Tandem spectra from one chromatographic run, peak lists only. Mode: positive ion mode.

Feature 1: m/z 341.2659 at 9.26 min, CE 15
mass	Rel. Int.
341.2657	999
316.0969	68
329.0646	54
274.8609	53
119.1235	47
328.2560	44
160.1098	41
255.0317	39
246.2642	38
176.0652	36
164.9662	35
296.2970	33
301.1471	33
301.0786	30
130.0685	29
156.8071	29
109.8816	23
119.0844	23

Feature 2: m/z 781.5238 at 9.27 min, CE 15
mass	Rel. Int.
781.5278	999
248.1886	160
513.3754	108
473.3636	102
554.4592	95
641.1540	87
610.5582	83
458.9996	73
509.6785	73
601.0165	72
696.5332	72
752.9768	72
458.9086	68
554.5666	68
216.8398	62
627.0209	60
775.5983	56
583.4233	54

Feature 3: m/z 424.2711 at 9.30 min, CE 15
mass	Rel. Int.
385.1751	999
273.0334	392
342.8601	321
276.9845	309
313.2045	309
365.1911	297
207.1230	250
132.0119	226
330.0368	226
287.1201	214
388.8098	214
203.0565	202
387.1718	202
258.1456	190
228.9367	178
343.1375	178
405.0882	178

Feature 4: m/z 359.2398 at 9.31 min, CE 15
mass	Rel. Int.
359.2422	999
261.1327	81
268.3019	64
190.0761	52
266.1195	52
172.2034	43
184.8916	41
253.9753	39
257.0189	39
317.1996	39
331.0433	38
270.1129	34
251.0423	32
324.1596	32
345.3354	30
132.9911	27

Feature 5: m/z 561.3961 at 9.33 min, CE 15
mass	Rel. Int.
561.3959	999
511.0363	12
150.9955	11
226.0392	10
556.1936	10
368.9135	9
504.1883	9
413.8840	9
532.2582	9
385.1787	9
524.2036	9
359.2436	9
177.1159	8
319.2333	8
249.8301	8
422.9627	8
155.0599	8
374.3022	8

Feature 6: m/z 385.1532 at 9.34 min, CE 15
mass	Rel. Int.
333.3275	999
321.1251	854
382.9844	589
334.7149	421
367.9821	397
319.2223	385
143.1017	361
313.1951	349
359.2472	349
361.4120	349
171.1387	325
225.0506	325
370.7311	325
156.8290	313
350.1320	313
111.1143	300
256.2086	289
322.3563	277

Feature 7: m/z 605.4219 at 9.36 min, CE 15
mass	Rel. Int.
605.4205	999
276.8749	126
158.9614	120
232.8131	107
377.2040	107
116.0474	104
428.4966	91
539.1528	88
550.2548	88
213.1165	84
241.9192	84
557.2366	78
202.8857	75
398.7738	75
494.7805	75
527.2644	75
316.8470	71
468.8352	71

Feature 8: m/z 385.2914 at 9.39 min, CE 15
mass	Rel. Int.
385.2912	999
146.0163	31
200.8645	27
220.7843	25
184.8877	24
107.9704	24
330.0053	24
230.0867	21
338.3987	21
175.9079	20
323.2866	20
268.0732	18
360.4228	18
369.3727	18
374.9259	18
251.7653	18
140.8141	17
140.9890	17

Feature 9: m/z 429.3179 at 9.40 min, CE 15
mass	Rel. Int.
429.3201	999
311.2970	182
334.8748	86
187.1092	44
413.7538	37
203.9301	34
367.4066	32
107.9693	31
127.8946	30
393.0732	30
260.0963	25
239.2889	24
240.0448	23
321.1758	23
277.3404	22
305.8563	22
273.7451	21
389.1423	20

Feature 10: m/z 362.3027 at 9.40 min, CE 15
mass	Rel. Int.
197.0910	999
321.2261	684
192.0700	647
247.0768	537
158.9629	534
316.1665	518
250.0236	481
309.1526	481
165.7999	426
348.1580	426
223.2755	407
344.8463	389
194.9582	385
320.1553	370
362.2987	337
173.1615	314
254.1948	314
277.1168	314

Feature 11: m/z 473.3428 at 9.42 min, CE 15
mass	Rel. Int.
473.3441	999
200.8574	117
112.0247	83
214.1061	81
244.8908	69
405.1688	64
154.9679	62
456.3053	57
273.0941	52
136.8737	50
226.9063	50
201.8631	48
380.7865	48
430.7616	45
454.2658	45
158.0740	43
349.3294	43
411.7637	43

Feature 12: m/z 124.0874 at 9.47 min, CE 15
mass	Rel. Int.
119.0527	999
124.0864	919
107.0334	519
120.0940	420
107.1310	380
107.8696	380
103.1175	376
121.0457	300
114.0758	280

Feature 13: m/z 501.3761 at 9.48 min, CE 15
mass	Rel. Int.
501.3739	999
389.1698	35
299.2346	31
331.2016	30
334.4031	23
209.1646	22
365.3711	21
407.7181	20
304.1319	19
135.0008	18
390.0566	18
470.8299	17
302.8476	17
373.2357	17
464.0792	17
207.0317	16
291.1205	16
375.0381	16

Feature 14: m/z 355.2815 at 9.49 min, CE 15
mass	Rel. Int.
355.2801	999
258.9220	107
286.2261	96
250.9680	91
288.9408	89
213.1502	61
218.0448	49
239.2557	47
257.1039	47
299.1220	47
126.0582	44
315.0793	44
338.1704	44
231.1222	42
264.7698	42
184.8865	37
313.2276	37
240.8411	33

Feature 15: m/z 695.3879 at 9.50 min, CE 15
mass	Rel. Int.
140.0678	999
216.8402	937
588.6931	874
655.1451	853
106.9494	812
508.8675	812
364.2978	770
695.3969	749
207.0694	728
311.2973	728
442.7784	708
527.2932	708
654.8446	687
637.4175	666
581.2344	624
523.1823	603
354.8995	583
618.4332	583

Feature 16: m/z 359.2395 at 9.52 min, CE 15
mass	Rel. Int.
359.2384	999
348.2798	156
329.9587	112
203.1514	95
237.8519	90
325.8459	86
341.1678	86
177.0327	84
141.0995	79
222.7487	77
261.1228	77
213.8057	75
222.1977	75
317.7706	75
333.2829	75
266.0442	73
109.1166	72
265.9406	72

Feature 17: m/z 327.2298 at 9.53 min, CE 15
mass	Rel. Int.
201.0927	999
270.2748	722
119.8963	645
319.2477	584
170.8347	492
124.1683	461
187.2220	415
305.3446	400
307.0731	384
123.0773	353
236.1497	338
180.1602	323
245.0498	307
108.0806	305
186.9088	292
237.2720	292
227.1173	261
169.0914	256

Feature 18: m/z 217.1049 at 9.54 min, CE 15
mass	Rel. Int.
193.0911	999
176.1229	659
178.0979	500
202.1208	456
150.0418	425
120.0820	420
142.0678	360
149.0722	360
148.0876	340
108.0045	320
152.0937	300
150.0373	254

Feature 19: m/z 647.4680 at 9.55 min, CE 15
mass	Rel. Int.
647.4696	999
303.0842	21
581.2808	21
327.2246	18
514.8480	18
265.1234	18
514.7006	17
150.9809	17
174.9397	16
463.9503	16
491.2745	15
490.8126	15
601.2787	14
290.0475	13
292.0609	13
478.4624	13
602.7001	13
226.9572	12

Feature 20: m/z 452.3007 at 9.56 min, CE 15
mass	Rel. Int.
352.3637	999
452.2962	901
184.8870	500
277.7710	315
343.1297	315
387.2490	293
385.1831	282
275.9815	271
301.1430	261
254.8588	250
120.0819	247
299.2157	228
226.9085	217
140.0678	214
352.2044	206
364.0934	195
154.0941	185
200.8695	185

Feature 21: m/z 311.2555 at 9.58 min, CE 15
mass	Rel. Int.
311.2566	999
172.9231	79
126.1254	75
148.9202	59
204.9726	50
149.0322	46
192.8031	46
110.9035	45
240.1328	44
108.9086	43
157.0872	43
171.8480	43
174.8142	42
151.0480	42
215.1955	41
193.0799	39
181.9102	37
144.0287	36

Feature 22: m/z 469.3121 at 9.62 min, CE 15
mass	Rel. Int.
469.3092	999
431.3515	175
401.9033	164
238.9293	153
427.3168	153
200.8396	147
343.1339	136
397.4786	136
441.2850	136
302.8070	130
225.0698	119
364.7674	113
289.2646	102
201.0132	94
301.7883	90
250.9554	85
289.1647	85
275.1091	79

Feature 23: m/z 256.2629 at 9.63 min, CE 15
mass	Rel. Int.
256.2619	999
170.0991	266
171.1215	193
102.0907	153
177.0708	147
160.0905	136
199.1118	136
147.0790	130
158.0739	125
161.0713	119
184.1124	118
123.0939	108
144.1398	102
185.0983	102
230.1513	102
140.0626	94
241.0888	91
130.0387	85

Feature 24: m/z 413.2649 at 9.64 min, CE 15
mass	Rel. Int.
301.1431	999
413.2675	595
373.0806	527
310.3118	509
328.4063	509
260.0431	490
346.1261	454
245.1066	418
382.7080	400
133.0974	363
368.0718	309
387.2121	309
287.1211	291
140.1418	272
297.2781	272
339.0135	272
385.9635	272

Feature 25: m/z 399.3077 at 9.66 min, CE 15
mass	Rel. Int.
399.3070	999
283.2651	72
393.3115	23
283.2578	22
355.2899	19
327.6546	18
343.7963	18
112.9598	18
306.8001	18
210.7982	17
337.6963	17
184.9224	17
248.9624	17
364.2874	17
213.0146	16
218.8596	16
202.0993	16
275.7678	16

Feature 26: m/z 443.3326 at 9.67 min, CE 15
mass	Rel. Int.
443.3346	999
312.0679	97
313.1718	75
124.8814	56
121.9693	49
259.8383	44
126.9737	35
196.9054	33
106.9500	31
290.0872	31
437.9034	31
205.1648	29
155.0801	27
174.9410	27
436.5106	27
259.0964	26
311.2948	24
334.1333	24

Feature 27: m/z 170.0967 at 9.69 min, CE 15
mass	Rel. Int.
170.0996	999
127.0579	302
128.0634	290
143.0739	256
153.0697	221
167.0734	186
117.0713	182
152.0623	174
154.0670	174

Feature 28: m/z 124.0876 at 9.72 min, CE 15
mass	Rel. Int.
124.0904	999
122.1407	412
106.0654	380
119.8857	349
106.8757	317
108.9392	301
117.1424	268
111.8471	254
120.8628	222
121.0334	222

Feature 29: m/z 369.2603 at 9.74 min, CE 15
mass	Rel. Int.
369.2631	999
287.2719	661
160.0834	645
345.0086	645
217.0971	628
251.1169	596
177.1629	516
297.1304	484
115.0559	435
306.8550	354
352.2068	354
311.2967	338
174.1274	322
188.0867	322
200.0747	322
325.2072	322
347.9003	322
159.0230	306

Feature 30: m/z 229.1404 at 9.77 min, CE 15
mass	Rel. Int.
146.0876	999
159.1034	846
200.1077	787
148.0892	727
215.1218	666
118.9951	575
136.0994	575
184.0976	545
109.0769	484
128.0461	484
160.0864	484
190.0868	424

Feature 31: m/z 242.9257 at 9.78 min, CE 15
mass	Rel. Int.
124.0892	999
198.1033	569
157.1028	488
161.0808	407
187.1019	348
172.1117	337
161.1133	279
114.0899	275
151.0434	256
156.0800	256
200.0947	256
103.0532	244
159.0593	244
174.1130	229
205.1337	186

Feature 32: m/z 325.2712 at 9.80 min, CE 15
mass	Rel. Int.
325.2714	999
186.2266	193
186.2212	182
152.1201	134
243.9547	124
272.7684	121
124.1684	103
228.1878	103
264.0309	103
143.9352	97
161.1083	95
236.0121	95
248.1198	95
313.8136	95
201.7917	92
315.7354	92
206.1777	90
129.1514	87

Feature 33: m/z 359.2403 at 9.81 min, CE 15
mass	Rel. Int.
359.2400	999
313.2027	57
139.1840	52
346.3417	39
261.9586	37
285.0556	37
207.8485	35
320.1740	32
158.0923	31
268.0342	31
184.0857	29
295.0528	29
314.2456	29
341.3636	29
201.8623	27
224.0303	27
177.8472	25
197.2088	25

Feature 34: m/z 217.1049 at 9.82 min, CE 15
mass	Rel. Int.
109.0742	999
174.0942	718
200.1193	544
109.0404	500
138.0794	479
146.0959	479
158.0990	413
143.0713	348
149.0149	348
180.1147	348
188.0912	348
162.1015	304

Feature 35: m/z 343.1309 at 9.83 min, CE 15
mass	Rel. Int.
343.1339	999
261.1288	923
263.0232	565
196.1011	490
164.9291	471
159.0649	415
241.1508	415
325.2268	376
301.0743	358
283.1180	339
326.8330	320

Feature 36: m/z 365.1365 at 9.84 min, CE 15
mass	Rel. Int.
365.1323	999
217.1386	488
184.8930	330
216.8358	178
226.1307	178
299.0952	152
278.2309	145
229.0600	139
326.2681	125
212.1160	119
154.9739	112
186.1446	112
170.9465	106
129.0189	99
224.0350	99
232.9838	99
325.2598	99
325.2813	99

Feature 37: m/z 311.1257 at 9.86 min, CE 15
mass	Rel. Int.
309.3810	999
257.1275	871
265.9982	728
188.9495	714
207.8219	699
161.1402	685
174.1257	614
217.2523	614
231.2859	599
188.1102	557
304.9783	528
173.1353	514
106.0454	500
186.9643	485
119.9717	457
200.8547	457
219.1074	457
241.1324	457

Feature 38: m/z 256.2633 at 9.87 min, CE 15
mass	Rel. Int.
256.2617	999
229.2439	821
183.0789	719
175.0978	445
127.9224	428
130.1618	407
236.1110	393
157.0755	342
166.9780	342
127.0710	340
190.1334	308
118.0424	274
128.8321	257
191.8956	257
201.0974	257
147.1638	240

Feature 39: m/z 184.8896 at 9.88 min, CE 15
mass	Rel. Int.
135.0415	999
147.0564	966
172.1031	966
145.0597	766
131.0685	633
142.0665	599
100.9567	500

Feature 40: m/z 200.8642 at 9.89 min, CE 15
mass	Rel. Int.
199.1526	999
193.9885	619
134.0983	587
119.0614	364

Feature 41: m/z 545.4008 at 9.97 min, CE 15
mass	Rel. Int.
545.4031	999
423.4960	175
349.0555	157
223.0959	149
343.1246	149
275.0586	144
375.1945	136
184.8871	127
455.2126	127
128.9528	122
201.1160	118
271.1341	109
284.8239	109
311.1227	105
383.3131	105
442.3885	105
529.4100	105
136.9653	101

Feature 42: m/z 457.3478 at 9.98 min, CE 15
mass	Rel. Int.
457.3492	999
184.8871	68
184.8960	52
403.1909	35
449.3036	31
344.1920	30
357.1944	25
339.3206	23
283.2577	22
339.2512	22
383.3282	22
128.9511	21
253.0414	21
229.1394	21
170.9666	20
304.8553	19
325.1975	19
277.1422	17

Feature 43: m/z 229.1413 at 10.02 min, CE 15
mass	Rel. Int.
229.1414	999
133.0677	377
148.0909	377
175.1439	355
132.0837	333
188.1207	300
218.7844	289
191.1382	278
148.0812	265
132.0773	255
173.0810	233
218.7451	233
107.0582	231
205.8854	211
208.1589	211
102.9541	200
171.0705	189
189.1184	189

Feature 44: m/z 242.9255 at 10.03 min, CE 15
mass	Rel. Int.
108.0533	999
236.0572	922
148.0892	819
149.0747	819
226.1596	794
211.0548	717
202.1643	666
158.0946	615
159.1055	615
200.1154	615
165.0685	538
128.0589	512
176.0765	426
146.0972	410
124.0867	359
134.0590	359

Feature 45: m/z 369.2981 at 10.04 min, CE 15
mass	Rel. Int.
369.2959	999
208.2063	187
324.3598	180
325.1202	180
267.0034	172
175.1353	165
283.2609	165
226.0762	158
236.1327	158
224.1423	137
224.2003	137
313.1251	129
142.0775	122
210.9976	115
311.3062	115
327.0692	108

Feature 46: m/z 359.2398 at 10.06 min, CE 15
mass	Rel. Int.
359.2386	999
119.0876	88
238.8695	58
283.8645	50
349.3487	48
124.8287	47
293.9391	46
124.9791	39
184.0916	39
306.6873	39
333.8980	39
335.8225	39
117.9210	38
143.0451	38
165.9089	38
283.8577	37
318.0890	36
351.3132	36

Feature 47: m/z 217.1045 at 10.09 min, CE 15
mass	Rel. Int.
217.1059	999
137.9240	673
125.0808	628
115.0579	543
162.0621	456
122.0846	434
143.0767	413
146.0807	413
160.0838	413
204.0394	409
141.0103	369
147.0925	369
145.0754	348
187.0697	348
160.1125	304

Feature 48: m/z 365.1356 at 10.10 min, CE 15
mass	Rel. Int.
365.1348	999
190.1003	394
310.1646	299
326.9664	265
251.7167	238
163.0755	170
175.1095	143
121.0298	122
147.0915	109
313.0840	102
327.2257	102

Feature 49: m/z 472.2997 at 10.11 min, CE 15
mass	Rel. Int.
200.8659	999
119.0864	853
127.0367	707
203.0821	658
218.9651	658
301.1355	633
268.8438	609
184.8930	585
315.1503	585
370.1946	561
170.9488	536
347.7856	512
202.8891	487
253.3052	438
356.3177	438
359.2183	438
138.0354	414
401.2215	390

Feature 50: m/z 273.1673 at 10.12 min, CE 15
mass	Rel. Int.
167.0733	999
191.1463	960
186.0891	764
152.0650	627
176.0216	627
191.0957	568
230.1632	568
174.1276	470
146.1013	431
117.0569	372
171.0345	372
219.1019	372
150.1041	313
148.1000	308
233.1634	294
273.1652	218

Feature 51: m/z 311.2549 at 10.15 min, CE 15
mass	Rel. Int.
239.1314	999
258.7899	639
239.9209	622
184.8917	590
311.2581	557
239.9873	540
153.0445	524
229.0807	491
255.1958	491
271.1523	442
184.0916	426
210.1121	426
262.1024	426
287.6942	426
122.9801	377
169.9819	377
111.0429	360
169.9401	328

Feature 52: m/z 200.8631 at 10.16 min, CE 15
mass	Rel. Int.
140.0574	999
100.0775	818
175.0486	636
119.0600	575
120.0817	575
130.0647	575
172.0863	575
144.0427	545
136.0879	484

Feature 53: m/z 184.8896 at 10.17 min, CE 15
mass	Rel. Int.
117.0572	999
147.0913	574
114.0921	548
171.0953	397
126.8273	352
171.1082	340

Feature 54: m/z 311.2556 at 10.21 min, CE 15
mass	Rel. Int.
127.1631	999
139.1137	666
242.1323	649
191.0839	633
228.1389	500
198.1141	483
184.8892	416
219.0605	416
135.1149	400
242.0977	399
209.1031	350
253.2270	350
283.1180	283
245.0788	266
254.1373	266
164.9273	250
173.1084	250
205.8504	250

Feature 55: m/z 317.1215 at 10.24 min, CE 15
mass	Rel. Int.
184.8899	999
317.1192	316
276.0280	291
218.1939	204
204.1419	192
207.0795	192
262.1589	155
106.0633	142
274.0231	142
184.9489	124
203.8613	111
314.9783	111
166.0462	105
246.2197	93
263.1529	93

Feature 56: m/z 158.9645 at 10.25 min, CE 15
mass	Rel. Int.
147.0796	999
119.0614	622
156.0836	375
126.0445	350

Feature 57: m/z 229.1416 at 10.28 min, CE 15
mass	Rel. Int.
229.1425	999
132.0792	518
160.0871	505
158.0977	455
174.1275	404
190.1092	379
186.1045	341
157.0935	316
149.1067	303
118.0588	265
176.9593	236
212.0570	227
145.0906	215
192.1185	215
149.0862	202
173.9002	202
189.1146	202
202.1270	202

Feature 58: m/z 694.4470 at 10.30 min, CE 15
mass	Rel. Int.
311.2987	999
694.4557	676
386.3600	615
620.1854	507
425.1140	471
123.9370	446
283.2620	398
150.9809	398
437.8484	374
694.4391	365
561.1978	338
311.7426	302
362.8393	290
528.3023	290
659.4106	290
552.3434	277
365.2873	265
382.8660	265

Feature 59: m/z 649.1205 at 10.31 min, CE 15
mass	Rel. Int.
226.9481	999
471.3334	897
446.0887	878
305.1563	840
525.4910	820
649.1201	800
107.0605	744
640.2845	668
199.0951	648
495.3354	648
226.9568	643
499.3618	611
512.2935	611
579.8674	611
596.3591	611
600.9811	611
165.0676	592
516.3896	572

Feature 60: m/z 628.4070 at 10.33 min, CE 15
mass	Rel. Int.
628.4061	999
327.9472	43
466.7437	38
284.6988	35
603.7848	31
409.6662	30
476.5280	29
422.7306	27
496.2979	26
499.4797	26
536.8273	25
205.0088	22
500.8888	22
250.1741	22
621.9584	22
194.1047	21
268.7501	21
617.6809	21

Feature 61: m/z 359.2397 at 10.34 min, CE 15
mass	Rel. Int.
359.2393	999
333.7231	70
247.2483	58
235.7486	53
260.1358	53
348.3333	53
261.1107	51
320.2247	46
345.3317	44
357.2335	40
183.1196	39
262.7945	39
330.9101	39
342.1934	39
114.0910	35
213.7588	33
165.0659	30
313.1967	30

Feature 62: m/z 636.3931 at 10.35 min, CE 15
mass	Rel. Int.
606.3904	999
636.3920	793
502.8310	699
534.1487	599
311.2937	549
343.0328	549
378.6782	512
364.2477	475
557.3499	450
288.1968	437
384.7885	437
579.3229	437
394.7079	412
321.1288	375
618.0935	362
159.9991	350
322.3936	337
570.8608	337

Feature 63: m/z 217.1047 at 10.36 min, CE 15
mass	Rel. Int.
107.0426	999
191.9920	764
138.1052	725
160.0199	548
134.0982	509
160.1138	387
178.1343	353
134.0182	294
135.0918	294
137.0869	294
161.0948	294
175.0987	294
151.0896	274

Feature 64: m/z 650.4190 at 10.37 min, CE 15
mass	Rel. Int.
158.9632	999
311.1281	866
106.9492	766
242.9247	477
314.1332	477
174.9362	445
332.9768	444
310.9920	422
372.9989	422
243.0848	322
251.8810	322
635.4932	322
280.7030	311
422.8912	300
226.9544	278
200.8704	266
345.1589	255
528.5768	255

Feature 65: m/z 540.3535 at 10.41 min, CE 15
mass	Rel. Int.
540.3538	999
487.4768	71
493.7668	63
104.9655	56
528.6531	55
136.0476	54
373.8029	53
484.9146	51
362.3897	50
189.8452	49
534.5424	49
513.0770	48
221.9911	47
317.3547	47
487.5063	47
247.7960	46
195.8776	45
295.1552	45

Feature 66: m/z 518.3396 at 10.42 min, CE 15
mass	Rel. Int.
518.3423	999
384.9255	73
403.2587	59
346.9844	49
454.2562	49
499.5028	47
394.2321	44
480.9125	42
296.9380	40
250.0442	38
383.1825	38
147.9960	37
226.2197	36
362.1790	36
461.1649	36
464.1342	36
297.7391	35
453.3601	35

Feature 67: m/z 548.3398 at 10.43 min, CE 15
mass	Rel. Int.
418.2092	999
474.8215	809
468.4125	666
278.2843	634
278.8359	619
418.3355	602
405.9336	555
264.1313	539
130.0444	523
296.3341	523
200.8611	506
412.2133	491
209.9653	476
200.8672	451
150.9754	412
505.3468	412
470.8918	396
414.9022	380

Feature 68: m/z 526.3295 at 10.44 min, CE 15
mass	Rel. Int.
184.8899	999
325.0608	980
324.8995	622
499.1357	603
508.2350	584
203.0583	565
252.8738	565
371.1540	565
331.1706	528
456.3553	509
182.8998	490
431.0091	452
284.8303	434
389.1161	434
132.9867	358
234.1735	358
279.1229	358
418.3138	358

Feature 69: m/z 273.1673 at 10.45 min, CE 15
mass	Rel. Int.
273.1671	999
196.1155	424
258.2235	285
228.1713	256
253.0772	249
144.0793	242
227.1323	183
163.1089	168
172.0882	168
185.1216	168
256.2546	161
151.1204	154
157.0634	154
191.1162	139
217.8323	132
184.0945	122
149.0734	117
171.0644	117

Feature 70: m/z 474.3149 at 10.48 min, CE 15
mass	Rel. Int.
474.3159	999
440.9921	864
252.8791	460
184.8890	449
435.9797	449
421.1239	438
361.3419	427
390.7229	427
383.1695	415
186.9223	382
391.7444	359
348.9502	326
401.3450	314
361.3801	303
379.4608	303
400.7701	303
142.9534	292
446.4609	281

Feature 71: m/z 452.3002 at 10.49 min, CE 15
mass	Rel. Int.
452.3017	999
112.8969	331
253.1669	272
419.2521	266
347.1220	253
414.0971	253
435.0301	227
311.1383	208
413.2432	188
413.2578	162
152.0833	156
405.9966	149
128.9550	143
144.9285	143
340.2196	136
105.0416	129
249.0671	123
274.8294	123

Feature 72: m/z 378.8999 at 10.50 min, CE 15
mass	Rel. Int.
324.1039	999
184.8950	964
300.1197	881
211.0900	852
278.7330	764
275.8079	646
311.1298	588
208.9541	585
186.9164	585
231.0938	470
245.1278	441
315.3298	441
184.8905	395

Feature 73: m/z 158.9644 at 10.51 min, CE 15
mass	Rel. Int.
157.0894	999
146.0715	913
115.0557	599
132.0690	542
142.0677	513
145.0819	399

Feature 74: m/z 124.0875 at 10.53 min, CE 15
mass	Rel. Int.
124.0855	999
118.7704	502
107.2120	440
122.2224	343
112.4356	326
120.3655	291
116.3906	273
106.7646	211
114.2613	211
104.4644	194
117.8244	190
121.3520	185
107.5801	159
108.5992	155
114.5662	132

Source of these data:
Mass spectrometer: Waters SYNAPT G2-S
